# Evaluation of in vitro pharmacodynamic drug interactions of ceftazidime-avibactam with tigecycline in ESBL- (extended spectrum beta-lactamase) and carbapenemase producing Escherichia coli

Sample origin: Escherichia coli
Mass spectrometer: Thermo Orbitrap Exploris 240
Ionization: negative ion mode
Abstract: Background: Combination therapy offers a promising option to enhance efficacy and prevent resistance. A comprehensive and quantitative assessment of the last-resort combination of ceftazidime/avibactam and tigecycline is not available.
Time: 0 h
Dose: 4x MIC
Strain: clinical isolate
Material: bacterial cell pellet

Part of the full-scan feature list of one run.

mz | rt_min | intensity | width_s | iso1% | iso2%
133.0144 | 13.65 | 1.7e6 | 4 | - | -
313.9311 | 13.69 | 2.6e5 | 21 | - | -
141.0171 | 13.70 | 2.2e6 | 4 | - | -
61.0181 | 13.70 | 2.0e6 | 8 | - | -
116.9287 | 13.70 | 4.6e5 | 21 | - | -
184.9858 | 13.72 | 7.8e5 | 6 | 3 | -
133.0143 | 13.74 | 2.1e6 | 5 | - | -
134.8949 | 13.74 | 5.0e5 | 4 | - | -
286.9121 | 13.74 | 1.6e5 | 21 | - | -
106.0411 | 13.75 | 1.8e5 | 2 | - | -
146.9661 | 13.77 | 4.0e5 | 6 | - | -
156.9910 | 13.78 | 3.9e5 | 53 | - | -
252.9787 | 13.78 | 8.0e4 | 54 | - | -
73.0295 | 13.79 | 4.5e5 | 3 | - | -
250.9817 | 13.79 | 1.9e5 | 58 | - | -
133.0143 | 13.82 | 2.1e6 | 3 | - | -
119.0171 | 13.83 | 2.4e5 | 279 | - | -
210.9318 | 13.83 | 1.8e5 | 56 | - | -
155.0019 | 13.84 | 6.4e5 | 14 | - | -
808.6225 | 13.84 | 2.1e5 | 10 | 111 | -
179.0383 | 13.84 | 1.8e5 | 14 | - | -
134.8948 | 13.85 | 6.2e5 | 9 | - | -
208.9347 | 13.85 | 4.2e5 | 56 | - | -
65.0146 | 13.87 | 2.0e5 | 19 | - | -
94.9807 | 13.87 | 9.1e4 | 77 | - | -
429.0882 | 13.88 | 4.3e5 | 21 | - | -
179.0383 | 13.88 | 1.7e5 | 8 | - | -
340.1130 | 13.88 | 1.5e5 | 6 | 23 | -
60.0183 | 13.88 | 8.6e4 | 7 | - | -
61.0182 | 13.93 | 2.0e6 | 3 | - | -
274.1410 | 13.93 | 1.9e5 | 5 | 11 | -
527.9704 | 13.93 | 1.3e5 | 13 | - | -
155.0019 | 13.94 | 6.9e5 | 5 | - | -
449.1060 | 13.95 | 1.2e5 | 10 | - | -
235.9917 | 13.95 | 1.1e5 | 8 | - | -
314.9655 | 13.96 | 9.5e4 | 8 | - | -
505.9885 | 13.97 | 1.8e6 | 10 | 12 | 4
411.1502 | 13.97 | 9.2e5 | 8 | 18 | 2
191.0199 | 13.97 | 8.2e5 | 9 | 7 | 2
83.0251 | 13.97 | 4.9e5 | 21 | - | -
489.0931 | 13.97 | 1.9e5 | 6 | 22 | -
106.0411 | 13.97 | 1.5e5 | 3 | - | -
235.9738 | 13.97 | 9.6e4 | 18 | - | -
458.5633 | 13.97 | 9.0e4 | 6 | 45 | -
97.2930 | 13.97 | 8.8e4 | 6 | - | -
89.0245 | 13.98 | 3.9e5 | 93 | - | -
427.1239 | 13.98 | 3.8e5 | 8 | 18 | 9
445.0879 | 13.98 | 3.8e5 | 6 | 11 | 35
263.4754 | 13.98 | 3.1e5 | 7 | 19 | -
205.0355 | 13.98 | 3.1e5 | 16 | 10 | -
779.3421 | 13.98 | 2.6e5 | 5 | 46 | 9
801.3243 | 13.98 | 1.6e5 | 6 | 34 | -
71.0139 | 13.98 | 9.5e4 | 30 | - | -
236.9881 | 13.99 | 4.2e5 | 8 | - | -
426.0226 | 13.99 | 3.5e5 | 9 | 11 | -
78.9591 | 13.99 | 1.2e5 | 24 | - | -
386.1214 | 13.99 | 8.4e4 | 6 | 25 | -
149.0093 | 14.00 | 1.2e5 | 9 | - | -
587.9789 | 14.00 | 1.1e5 | 9 | - | -
487.1352 | 14.00 | 1.1e5 | 7 | - | -
507.0665 | 14.00 | 8.0e4 | 4 | - | -
73.0295 | 14.01 | 4.9e5 | 10 | - | -
137.0278 | 14.01 | 8.3e4 | 25 | - | -
89.0245 | 14.02 | 3.7e5 | 17 | 5 | -
433.1320 | 14.02 | 1.5e5 | 9 | 15 | -
155.0019 | 14.05 | 7.0e5 | 9 | - | -
116.9286 | 14.05 | 3.9e5 | 3 | - | -
141.0170 | 14.09 | 2.1e6 | 6 | - | -
115.0038 | 14.09 | 2.4e5 | 31 | 6 | -
61.0181 | 14.10 | 2.0e6 | 5 | - | -
134.8948 | 14.10 | 5.2e5 | 4 | - | -
195.9060 | 14.10 | 3.9e5 | 12 | - | -
423.9934 | 14.10 | 1.5e5 | 7 | 14 | -
402.0115 | 14.11 | 1.9e6 | 7 | 10 | 3
192.9115 | 14.11 | 1.2e5 | 13 | - | -
184.9858 | 14.12 | 1.1e6 | 22 | - | -
106.0412 | 14.12 | 2.2e5 | 2 | - | -
141.0170 | 14.13 | 2.1e6 | 21 | - | -
61.0181 | 14.13 | 2.0e6 | 3 | - | -
116.9287 | 14.13 | 4.5e5 | 7 | - | -
136.8921 | 14.13 | 1.6e5 | 4 | - | -
273.8833 | 14.13 | 8.6e4 | 11 | 16 | -
275.0886 | 14.14 | 2.1e5 | 6 | 12 | -
272.8833 | 14.15 | 3.9e5 | 11 | - | -
286.9120 | 14.18 | 1.3e5 | 11 | - | -
206.9677 | 14.19 | 8.2e4 | 13 | - | -
134.8948 | 14.20 | 5.0e5 | 7 | - | -
73.0295 | 14.20 | 4.4e5 | 4 | - | -
337.0780 | 14.20 | 3.2e5 | 6 | 13 | -
313.9311 | 14.20 | 2.2e5 | 11 | - | -
604.0699 | 14.20 | 2.0e5 | 5 | 18 | -
402.9954 | 14.21 | 1.1e5 | 7 | 11 | -
61.0181 | 14.22 | 2.0e6 | 12 | - | -
620.0533 | 14.22 | 4.4e5 | 6 | 24 | 5
309.5234 | 14.22 | 9.5e4 | 6 | - | -
178.1213 | 14.23 | 3.3e5 | 2 | - | -
179.0383 | 14.24 | 1.7e5 | 54 | - | -
155.0019 | 14.25 | 6.8e5 | 10 | - | -
146.9661 | 14.25 | 3.2e5 | 5 | - | -
162.0981 | 14.27 | 2.0e5 | 9 | - | -
277.1016 | 14.27 | 1.2e5 | 13 | - | -
395.2335 | 14.27 | 1.0e5 | 8 | - | -
397.2127 | 14.27 | 8.8e4 | 9 | - | -
61.0181 | 14.28 | 1.9e6 | 8 | - | -
173.1045 | 14.28 | 1.9e6 | 5 | 6 | -
178.1213 | 14.28 | 5.6e5 | 3 | - | -
261.1277 | 14.28 | 3.5e5 | 15 | - | -
359.2568 | 14.28 | 2.2e5 | 7 | - | -
180.1217 | 14.28 | 1.6e5 | 9 | - | -
539.3882 | 14.28 | 1.6e5 | 6 | - | -
131.0827 | 14.28 | 1.3e5 | 9 | - | -
575.3647 | 14.28 | 1.2e5 | 8 | - | -
136.0995 | 14.29 | 6.9e5 | 9 | - | -
381.2389 | 14.29 | 2.3e5 | 9 | - | -
160.0825 | 14.29 | 8.5e4 | 16 | - | -
533.3679 | 14.29 | 8.2e4 | 6 | - | -
742.0677 | 14.30 | 5.0e5 | 6 | 22 | 7
83.0251 | 14.30 | 4.2e5 | 7 | - | -
237.0833 | 14.34 | 1.0e5 | 16 | - | -
73.0295 | 14.35 | 4.8e5 | 16 | - | -
196.9944 | 14.35 | 2.2e5 | 19 | - | -
686.6948 | 14.35 | 8.8e4 | 7 | 54 | -
83.0251 | 14.36 | 5.3e5 | 7 | - | -
106.0412 | 14.36 | 3.7e5 | 2 | - | -
65.0146 | 14.36 | 2.9e5 | 35 | - | -
96.9697 | 14.39 | 3.0e5 | 39 | - | -
61.0181 | 14.41 | 1.9e6 | 2 | - | -
146.9661 | 14.41 | 5.2e5 | 5 | - | -
155.0019 | 14.44 | 6.7e5 | 9 | - | -
156.9910 | 14.44 | 3.8e5 | 52 | - | -
61.0181 | 14.47 | 2.0e6 | 7 | - | -
141.0170 | 14.47 | 2.0e6 | 4 | - | -
134.8950 | 14.50 | 3.2e5 | 3 | - | -
116.9287 | 14.50 | 3.0e5 | 4 | - | -
78.9591 | 14.53 | 3.9e5 | 5 | - | -
166.9752 | 14.54 | 6.3e5 | 3 | - | -
444.0564 | 14.54 | 1.3e5 | 26 | 18 | -
136.8918 | 14.54 | 1.3e5 | 18 | - | -
686.6948 | 14.55 | 8.7e4 | 6 | 43 | -
155.0019 | 14.56 | 7.1e5 | 6 | - | -
134.8948 | 14.56 | 4.1e5 | 9 | - | -
78.9591 | 14.57 | 9.9e5 | 3 | - | -
195.9060 | 14.57 | 3.3e5 | 9 | 11 | -
305.0689 | 14.57 | 2.6e5 | 6 | 23 | -
611.1444 | 14.57 | 2.1e5 | 8 | 24 | -
192.9115 | 14.57 | 1.2e5 | 8 | - | -
191.0199 | 14.58 | 9.5e5 | 3 | 5 | -
244.9525 | 14.58 | 4.4e5 | 4 | - | -
226.9420 | 14.58 | 1.8e5 | 4 | - | -
463.9993 | 14.58 | 9.9e4 | 9 | - | -
166.9752 | 14.59 | 1.6e6 | 4 | 3 | 1
442.0175 | 14.59 | 1.1e6 | 8 | 11 | -
73.0296 | 14.59 | 4.7e5 | 29 | - | -
205.0355 | 14.59 | 3.6e5 | 5 | 9 | -
783.2186 | 14.59 | 2.3e5 | 6 | 55 | -
322.9300 | 14.59 | 1.8e5 | 4 | - | -
236.9881 | 14.59 | 1.4e5 | 4 | - | -
266.9004 | 14.59 | 1.0e5 | 3 | - | -
78.9591 | 14.60 | 1.1e6 | 4 | - | -
246.0620 | 14.60 | 8.3e5 | 7 | 10 | -
228.0515 | 14.60 | 3.3e5 | 8 | 11 | -
61.0181 | 14.62 | 1.9e6 | 5 | - | -
482.9616 | 14.62 | 3.1e5 | 11 | 11 | -
146.9661 | 14.63 | 4.2e5 | 3 | - | -
61.0182 | 14.64 | 1.9e6 | 6 | - | -
249.0955 | 14.66 | 1.0e5 | 11 | - | -
150.1152 | 14.68 | 2.2e5 | 7 | - | -
160.0825 | 14.68 | 8.6e4 | 11 | - | -
233.1216 | 14.69 | 3.3e5 | 10 | - | -
325.0839 | 14.69 | 1.9e5 | 8 | 10 | 9
227.1015 | 14.69 | 1.7e5 | 11 | 14 | -
319.0637 | 14.69 | 1.3e5 | 7 | - | -
209.0772 | 14.69 | 8.3e4 | 11 | - | -
146.9661 | 14.70 | 8.0e5 | 8 | - | -
65.0146 | 14.71 | 2.2e5 | 17 | - | -
146.1018 | 14.71 | 1.7e5 | 8 | - | -
236.0961 | 14.72 | 1.0e5 | 8 | - | -
61.0181 | 14.73 | 2.0e6 | 6 | - | -
83.0251 | 14.73 | 4.8e5 | 6 | - | -
61.0183 | 14.76 | 1.9e6 | 3 | - | -
61.0182 | 14.79 | 1.9e6 | 3 | - | -
767.7215 | 14.79 | 1.2e5 | 8 | 68 | -
83.0252 | 14.80 | 4.8e5 | 7 | - | -
65.0146 | 14.80 | 2.0e5 | 8 | - | -
106.0412 | 14.80 | 1.9e5 | 3 | - | -
61.9891 | 14.80 | 1.3e5 | 2 | - | -
61.0182 | 14.81 | 1.9e6 | 5 | - | -
579.0271 | 14.83 | 5.7e5 | 6 | 17 | 5
402.9956 | 14.83 | 2.0e5 | 7 | 10 | -
630.1038 | 14.83 | 8.9e4 | 8 | 57 | -
601.0092 | 14.84 | 1.0e5 | 6 | 21 | -
848.7475 | 14.84 | 7.9e4 | 7 | 73 | -
289.0101 | 14.85 | 1.1e5 | 7 | - | -
141.0171 | 14.86 | 1.8e6 | 3 | - | -
61.0181 | 14.88 | 1.9e6 | 7 | - | -
116.9287 | 14.90 | 3.8e5 | 20 | - | -
682.6700 | 14.94 | 8.4e4 | 6 | 58 | -
141.0170 | 14.96 | 1.9e6 | 24 | - | -
133.0143 | 14.96 | 1.7e6 | 6 | - | -
146.9661 | 14.96 | 7.3e5 | 19 | - | -
